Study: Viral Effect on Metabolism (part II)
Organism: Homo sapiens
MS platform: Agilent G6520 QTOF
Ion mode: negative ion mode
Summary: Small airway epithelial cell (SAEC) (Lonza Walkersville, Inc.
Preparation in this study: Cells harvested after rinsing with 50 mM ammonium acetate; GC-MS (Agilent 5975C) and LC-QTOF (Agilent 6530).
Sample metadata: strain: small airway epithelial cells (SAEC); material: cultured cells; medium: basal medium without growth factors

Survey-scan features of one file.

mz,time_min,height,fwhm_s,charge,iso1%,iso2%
156.947,33.92,1.4e3,13,-,-,-
174.957,33.93,1.8e3,116,-,-,-
365.258,33.93,1.3e3,29,-,-,-
423.096,33.93,1.2e3,29,-,-,-
194.986,33.97,1.3e3,52,-,-,-
119.136,33.97,1.2e3,12,-,-,-
132.997,33.98,1.6e3,25,-,-,-
344.989,33.98,1.5e3,61,-,-,-
383.119,34.00,1.2e3,44,-,-,-
271.020,34.02,1.7e3,12,-,-,-
276.049,34.02,1.3e3,54,-,-,-
234.049,34.03,1.7e3,62,-,-,-
271.024,34.05,1.9e3,15,-,-,-
263.100,34.07,1.2e3,25,-,-,-
277.045,34.07,1.1e3,14,-,-,-
341.026,34.08,1.7e3,11,-,-,-
129.092,34.12,1.3e3,47,-,-,-
312.987,34.13,1.5e3,29,-,-,-
165.023,34.15,1.3e3,24,-,-,-
352.088,34.15,1.1e3,47,-,-,-
186.973,34.17,1.1e3,38,-,-,-
119.136,34.20,1.2e3,7,-,-,-
372.108,34.20,1.2e3,25,-,-,-
204.913,34.23,1.3e3,137,-,-,-
418.250,34.23,1.1e3,24,-,-,-
316.067,34.23,1.1e3,8,-,-,-
263.099,34.25,1.3e3,9,-,-,-
176.981,34.27,1.2e3,12,-,-,-
383.125,34.28,1.1e3,17,-,-,-
369.103,34.32,1.1e3,32,-,-,-
289.076,34.33,1.1e3,16,-,-,-
344.995,34.35,1.3e3,12,-,-,-
210.921,34.35,1.2e3,26,-,-,-
119.136,34.35,1.2e3,30,-,-,-
365.256,34.37,1.2e3,8,-,-,-
286.050,34.37,1.2e3,6,-,-,-
248.051,34.40,2.0e3,31,-,-,-
372.112,34.42,1.1e3,20,-,-,-
210.926,34.43,1.2e3,20,-,-,-
286.911,34.43,1.2e3,6,-,-,-
195.042,34.45,1.3e3,29,-,-,-
407.276,34.45,1.2e3,14,-,-,-
419.239,34.45,1.2e3,18,-,-,-
365.261,34.50,1.2e3,27,-,-,-
263.103,34.50,1.2e3,20,-,-,-
234.050,34.58,1.2e3,5,-,-,-
271.023,34.62,1.9e3,17,-,-,-
448.266,34.62,1.2e3,7,-,-,-
276.050,34.65,1.5e3,32,-,-,-
461.290,34.65,1.1e3,43,-,-,-
291.101,34.68,2.0e3,53,-,-,-
383.119,34.78,1.1e3,15,-,-,-
263.103,34.80,1.2e3,12,-,-,-
183.006,34.80,1.1e3,10,-,-,-
